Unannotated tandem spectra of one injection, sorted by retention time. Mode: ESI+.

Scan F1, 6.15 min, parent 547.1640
W [<10%]: 277.092, 307.100, 428.151, 458.160, 488.167, 517.202
M [10-40%]: 337.111, 367.122, 397.132, 518.180
S [>40%]: 427.143, 457.153, 487.163, 517.173

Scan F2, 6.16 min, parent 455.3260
W [<10%]: 87.046, 105.072, 112.114, 119.086, 135.115, 147.117, 147.127, 149.132, 175.153, 205.158, 213.164, 233.157, 379.294, 438.357
M [10-40%]: 161.134, 189.162, 231.176, 249.186, 419.331, 425.344, 438.341
S [>40%]: 437.343

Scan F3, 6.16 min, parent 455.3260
W [<10%]: 112.115, 114.094, 133.099, 149.135, 175.148, 187.150, 205.166, 210.152, 249.182, 249.193, 323.255, 397.314, 426.340, 440.344
M [10-40%]: 161.132, 203.180, 231.173, 419.337, 425.344, 438.339, 438.354
S [>40%]: 437.340

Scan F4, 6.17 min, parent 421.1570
W [<10%]: 112.113, 149.022, 207.069, 306.107
S [>40%]: 157.084, 305.100

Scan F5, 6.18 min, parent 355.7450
W [<10%]: 79.057, 96.081, 100.119, 101.119, 107.052, 115.096, 138.139, 140.144, 166.119, 227.189, 265.220, 265.234, 266.210, 266.224, 274.185, 282.256, 283.249, 303.689
M [10-40%]: 100.113, 123.118
S [>40%]: 114.092

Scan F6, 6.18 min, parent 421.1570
W [<10%]: 114.091, 149.023, 158.089, 207.063, 207.072
M [10-40%]: 306.107
S [>40%]: 157.084, 305.101

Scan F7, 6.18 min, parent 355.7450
W [<10%]: 79.058, 81.068, 100.115, 105.038, 119.089, 184.141, 213.197, 214.193, 223.141, 251.186, 256.193, 279.222, 282.249, 283.274, 310.164
M [10-40%]: 123.120, 138.126, 166.123, 228.161, 265.227, 266.214
S [>40%]: 114.092

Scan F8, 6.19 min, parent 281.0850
M [10-40%]: 105.067, 109.101, 154.071, 161.097, 164.065, 203.139
S [>40%]: 71.091, 95.092, 100.111, 109.107, 119.082, 131.091, 134.105, 137.102, 145.063, 165.016, 181.064, 194.164, 211.129, 226.133, 236.148, 263.215

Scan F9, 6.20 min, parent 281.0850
S [>40%]: 93.076, 100.117, 105.037, 105.075, 117.141, 119.088, 134.100, 137.066, 137.092, 138.125, 145.101, 153.063, 173.129, 184.079, 185.137, 185.145, 203.051, 203.151, 210.093, 210.130, 236.119, 266.175

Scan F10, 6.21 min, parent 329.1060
M [10-40%]: 61.041, 121.094, 136.109, 141.111, 147.083, 168.091, 198.119, 225.075, 268.175, 269.156, 311.269
S [>40%]: 93.077, 114.092, 217.140, 229.079, 237.120, 248.160, 289.148, 294.224, 312.188, 312.201, 312.267

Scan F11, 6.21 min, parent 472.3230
W [<10%]: 100.115, 175.136, 236.176, 345.184
M [10-40%]: 59.049, 59.052, 89.061, 101.061, 103.085, 114.091, 114.096, 115.072, 147.102, 161.114, 161.123, 219.159, 365.121, 374.701, 472.322
S [>40%]: 103.076, 117.093, 365.106

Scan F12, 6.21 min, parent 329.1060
M [10-40%]: 79.058, 94.066, 111.892, 113.120, 115.096, 121.092, 131.095, 134.104, 146.046, 153.093, 191.115, 202.125, 213.136, 262.112, 273.094, 273.134, 284.198, 294.282
S [>40%]: 114.092, 143.089, 145.103, 319.159

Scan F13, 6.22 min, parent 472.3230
W [<10%]: 87.046, 101.058, 101.065, 104.077, 115.079, 144.090, 147.107, 149.025, 162.122, 197.172, 219.156, 230.234, 407.823, 416.274
M [10-40%]: 59.048, 89.059, 114.092, 147.100, 365.108
S [>40%]: 103.077, 117.092, 161.119

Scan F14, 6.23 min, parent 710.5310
W [<10%]: 283.239, 396.325, 397.312, 509.408, 510.389, 510.431, 580.440, 674.529, 675.517, 693.512, 693.545, 694.515
M [10-40%]: 692.532
S [>40%]: 710.541

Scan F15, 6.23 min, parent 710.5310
W [<10%]: 114.093, 284.228, 292.124, 397.301, 466.367, 467.365, 510.426, 650.324, 668.974, 675.522, 693.493
M [10-40%]: 266.211, 396.341, 397.320, 509.415, 510.393, 511.393, 579.445, 580.444, 694.528
S [>40%]: 692.529, 693.541

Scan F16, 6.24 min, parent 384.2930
W [<10%]: 131.117, 167.126, 253.225, 254.223, 255.215
M [10-40%]: 138.128, 254.210
S [>40%]: 114.092, 166.123

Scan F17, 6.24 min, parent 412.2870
W [<10%]: 100.119, 112.112, 115.094, 121.106, 138.127, 140.076, 182.159, 213.199, 227.180, 228.166, 240.204, 378.313, 379.306, 397.305, 412.291
M [10-40%]: 100.112, 166.124, 196.169, 210.150, 265.227, 266.214
S [>40%]: 114.092

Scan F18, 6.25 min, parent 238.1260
W [<10%]: 157.165, 157.176, 181.095, 182.099, 195.104, 224.141
M [10-40%]: 181.086, 194.100, 222.132
S [>40%]: 180.081, 223.136

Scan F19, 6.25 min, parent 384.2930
W [<10%]: 86.103, 88.115, 131.115, 131.122, 138.135, 167.127, 226.223, 253.230
M [10-40%]: 114.098, 138.127, 254.214
S [>40%]: 114.091, 166.122

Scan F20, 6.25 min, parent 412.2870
W [<10%]: 100.119, 115.097, 121.106, 138.127, 155.133, 166.120, 166.130, 209.169, 240.203, 248.217, 279.214, 378.310, 379.305, 396.323, 412.290
M [10-40%]: 100.114, 114.100, 196.168, 210.154, 265.230, 266.212
S [>40%]: 114.092

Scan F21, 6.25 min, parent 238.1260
W [<10%]: 182.099, 195.105, 196.110, 224.143
M [10-40%]: 157.170, 181.088, 194.098, 222.128
S [>40%]: 180.081, 223.135

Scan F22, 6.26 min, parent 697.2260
S [>40%]: 210.148, 478.228, 562.947, 581.000, 607.209, 639.396, 667.228

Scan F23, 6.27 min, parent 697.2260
S [>40%]: 201.130, 371.145, 396.231, 405.252, 441.324, 456.781, 473.934, 474.260, 498.255, 590.298, 616.291, 635.159, 639.343, 649.818, 651.309, 674.424, 679.326, 679.374, 680.368, 681.318, 688.001

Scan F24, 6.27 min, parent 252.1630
W [<10%]: 67.054, 91.058, 98.100, 100.111, 100.117, 125.117, 135.078, 153.095, 182.101, 209.117, 222.125, 222.136, 223.132, 223.142
M [10-40%]: 83.086, 97.101, 125.095, 152.108, 208.114
S [>40%]: 79.055, 107.085, 124.113

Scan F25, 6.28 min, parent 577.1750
W [<10%]: 277.091, 307.100, 337.118, 367.123, 488.168, 518.187, 548.173
M [10-40%]: 397.131, 427.142, 457.155, 548.191
S [>40%]: 487.164, 517.173, 547.185

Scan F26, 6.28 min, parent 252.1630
W [<10%]: 55.053, 81.069, 81.075, 83.090, 91.054, 105.073, 108.087, 195.103, 196.117, 209.119
M [10-40%]: 83.085, 97.100, 100.113, 125.097, 152.109, 208.113, 222.125, 222.134, 223.139
S [>40%]: 79.056, 107.086, 124.112

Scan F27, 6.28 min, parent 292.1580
S [>40%]: 67.053, 79.060, 94.064, 95.088, 104.075, 107.049, 114.094, 131.089, 147.118, 149.136, 159.129, 164.070, 164.144, 169.096, 177.138, 209.164, 211.129, 219.105, 227.071, 249.156, 252.067, 275.250

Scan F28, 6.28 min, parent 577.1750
W [<10%]: 307.099, 337.105, 337.123, 367.124, 397.130, 397.145, 427.131, 458.153, 488.179, 518.175
M [10-40%]: 427.153, 457.152, 487.162, 548.188
S [>40%]: 517.172, 547.184

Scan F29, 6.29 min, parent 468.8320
W [<10%]: 101.062, 227.182, 272.226, 295.108, 303.237, 392.288, 426.368
M [10-40%]: 87.042, 100.114, 166.118, 196.170, 209.166, 210.150, 228.160, 265.226, 266.213, 268.225, 279.210, 378.322, 396.320, 397.310
S [>40%]: 114.091

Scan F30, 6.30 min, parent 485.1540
W [<10%]: 89.066, 100.119, 114.090, 126.128, 129.051, 131.073, 133.083, 147.100, 189.116, 193.160, 234.157, 249.109, 329.137, 339.773, 393.236, 403.315, 430.259, 430.272
M [10-40%]: 101.060, 117.056, 159.077
S [>40%]: 87.045

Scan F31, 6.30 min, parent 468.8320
W [<10%]: 115.096, 155.143, 228.163, 240.203, 276.729, 279.202, 284.224
M [10-40%]: 87.045, 100.112, 101.063, 166.122, 196.167, 196.176, 210.152, 213.194, 266.213, 283.238, 296.247, 296.751, 378.308, 397.302
S [>40%]: 114.093

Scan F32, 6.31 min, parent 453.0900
W [<10%]: 287.091, 306.105
M [10-40%]: 149.023, 207.066, 247.059, 265.108
S [>40%]: 305.100

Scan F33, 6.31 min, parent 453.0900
W [<10%]: 114.093, 248.072, 266.110, 287.096, 306.108
M [10-40%]: 207.066, 247.058, 265.108
S [>40%]: 149.024, 305.100

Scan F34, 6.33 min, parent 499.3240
M [10-40%]: 59.052, 62.034, 100.121, 101.058, 131.087, 162.127, 205.151, 210.148, 283.241, 325.144, 341.185, 350.139, 439.227, 441.220, 482.280, 482.905
S [>40%]: 89.064, 101.064, 103.074, 103.080, 147.101, 499.323

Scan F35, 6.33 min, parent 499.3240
M [10-40%]: 103.083, 112.113, 117.091, 128.111, 149.022, 166.129, 203.077, 328.715, 345.197, 380.207, 394.814, 402.178, 412.063, 445.315, 455.838
S [>40%]: 59.052, 89.061, 101.063, 103.075, 133.088, 147.102, 499.319

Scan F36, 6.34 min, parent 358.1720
W [<10%]: 107.051, 121.064, 122.034, 123.045, 137.058, 189.090, 217.086, 230.117, 259.111, 276.128
M [10-40%]: 165.056, 171.080, 173.098, 182.082, 187.112, 215.108, 231.105, 241.087, 259.097
S [>40%]: 121.029, 135.082, 213.093

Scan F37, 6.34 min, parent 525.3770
M [10-40%]: 114.099, 166.132, 210.147, 210.158, 266.211, 268.217, 283.235, 283.245, 296.248, 296.745, 304.778, 341.246, 352.782, 353.288, 368.287, 368.794, 392.305, 396.332, 397.309, 425.341, 453.359
S [>40%]: 114.092

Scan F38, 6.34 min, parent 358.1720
W [<10%]: 107.052, 121.065, 123.043, 137.061, 171.079, 173.092, 173.102, 182.083, 185.097, 189.095, 217.085, 231.102, 231.114
M [10-40%]: 165.056, 187.111, 215.109, 230.120, 241.087
S [>40%]: 121.029, 135.080, 213.092, 259.097

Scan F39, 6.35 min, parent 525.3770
M [10-40%]: 166.121, 184.141, 196.171, 210.147, 210.157, 228.161, 268.220, 277.237, 279.211, 296.244, 296.747, 302.743, 322.256, 352.785, 352.803, 368.304, 387.835, 397.302, 414.345, 491.416
S [>40%]: 114.092, 266.217

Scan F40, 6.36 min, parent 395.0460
W [<10%]: 127.020, 136.041, 150.027, 171.001, 171.008, 185.055, 208.069, 229.074, 232.148, 260.179, 307.120, 315.219, 351.160, 352.182, 377.232
M [10-40%]: 112.114, 351.182
S [>40%]: 149.024, 207.065, 229.052

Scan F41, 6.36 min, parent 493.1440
W [<10%]: 189.055, 229.069, 266.106, 266.118
M [10-40%]: 207.066
S [>40%]: 265.107

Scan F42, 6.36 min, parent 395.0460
W [<10%]: 100.113, 112.111, 114.092, 313.210, 314.192, 325.121
M [10-40%]: 171.008, 207.065, 229.044, 229.056, 351.179
S [>40%]: 149.024

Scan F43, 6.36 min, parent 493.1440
W [<10%]: 149.023, 229.065, 266.104, 266.118
M [10-40%]: 207.067
S [>40%]: 265.107

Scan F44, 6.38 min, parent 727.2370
S [>40%]: 647.078

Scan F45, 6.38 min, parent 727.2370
W [<10%]: 506.146, 688.446
S [>40%]: 727.247

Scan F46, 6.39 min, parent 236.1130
W [<10%]: 206.098, 234.128
M [10-40%]: 220.113, 222.126
S [>40%]: 221.120

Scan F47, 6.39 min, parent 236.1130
W [<10%]: 206.098, 220.109, 220.121, 222.120
S [>40%]: 221.121

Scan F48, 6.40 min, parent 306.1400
W [<10%]: 120.045, 149.024, 149.043, 166.051, 231.120
M [10-40%]: 133.029
S [>40%]: 148.039, 230.118

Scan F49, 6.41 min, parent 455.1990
W [<10%]: 107.047, 111.043, 125.096, 149.058, 191.071, 247.096, 261.116
M [10-40%]: 127.076, 153.055, 167.067, 167.077, 217.123, 243.105, 245.139, 268.128, 353.175
S [>40%]: 123.081, 179.107, 211.095, 267.122, 273.146, 371.187

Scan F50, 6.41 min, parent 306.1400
W [<10%]: 120.045, 149.027, 149.041, 166.047, 231.124
M [10-40%]: 133.029, 230.118
S [>40%]: 148.040

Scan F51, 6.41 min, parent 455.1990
W [<10%]: 89.059, 107.050, 121.063, 153.059, 191.069, 217.124, 247.093, 437.215
M [10-40%]: 123.082, 127.074, 153.052, 155.111, 167.069, 167.077, 211.094, 267.120, 273.143, 273.156, 353.167, 353.186
S [>40%]: 179.106, 371.185

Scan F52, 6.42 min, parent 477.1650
S [>40%]: 114.090, 122.130, 209.170, 210.150, 227.188, 248.179, 265.105, 267.105, 307.169, 373.248, 396.075, 460.275

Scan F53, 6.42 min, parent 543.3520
W [<10%]: 117.090
M [10-40%]: 59.048, 101.058, 101.066, 103.083, 114.094, 129.093, 145.094, 161.120, 205.141, 205.150, 230.189, 269.276, 323.234, 328.178, 507.342, 530.284
S [>40%]: 89.062, 103.075, 133.088, 147.098, 147.106

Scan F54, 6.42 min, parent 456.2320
M [10-40%]: 107.053, 112.119, 115.039, 127.076, 149.025, 155.106, 180.110, 191.072, 193.047, 217.126, 235.137, 243.100, 251.107, 353.177, 456.228
S [>40%]: 123.081, 153.056, 167.067, 167.077, 179.108, 273.150, 371.187

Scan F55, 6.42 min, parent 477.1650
M [10-40%]: 109.066, 112.116, 112.122, 196.136, 209.168, 238.130, 247.187, 282.266, 306.240, 325.255, 401.174, 412.224, 415.226, 427.108, 471.264
S [>40%]: 114.093, 265.110, 306.225, 321.186, 331.175, 435.338, 447.711

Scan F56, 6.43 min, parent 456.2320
W [<10%]: 137.060, 261.126, 372.187
M [10-40%]: 112.113, 115.041, 121.067, 127.077, 149.061, 153.056, 167.072, 191.075, 235.138, 247.091, 251.089, 325.187, 353.182, 456.234
S [>40%]: 123.082, 149.026, 179.109, 273.150, 371.185

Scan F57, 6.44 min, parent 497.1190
W [<10%]: 166.127, 189.056, 193.049, 207.071, 208.069, 209.165, 210.148, 210.162, 228.161, 252.099, 254.212, 265.227, 266.117, 266.209, 273.070, 349.127, 353.313, 480.376
M [10-40%]: 207.064
S [>40%]: 149.023, 251.092, 265.108

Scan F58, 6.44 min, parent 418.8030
M [10-40%]: 100.109, 100.116, 196.167, 201.205, 248.213, 266.235, 279.078, 297.264, 302.126, 305.271, 401.201, 401.222
S [>40%]: 114.090, 114.097, 166.126, 170.153, 184.169, 209.169, 210.150, 213.187, 266.211, 304.760

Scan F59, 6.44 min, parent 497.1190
W [<10%]: 227.180
M [10-40%]: 149.020, 149.027, 166.124, 189.058, 193.048, 207.063, 207.073, 210.149, 253.226, 254.213, 266.217, 291.087, 349.127, 353.311, 353.325, 370.346, 392.291, 480.375, 481.383
S [>40%]: 251.093, 265.108

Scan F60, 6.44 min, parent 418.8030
M [10-40%]: 69.072, 115.102, 121.105, 166.123, 170.156, 196.174, 198.150, 209.166, 210.147, 210.160, 213.197, 266.234, 267.213, 383.221, 397.309
S [>40%]: 100.112, 114.089, 114.096, 184.170, 248.213, 265.230, 304.757

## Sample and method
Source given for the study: cover crops
Preparation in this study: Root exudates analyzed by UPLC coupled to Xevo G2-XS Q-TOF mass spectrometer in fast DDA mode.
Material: root exudate
Study: CoverCrop RootExudates LCMS/MS DDA
Repository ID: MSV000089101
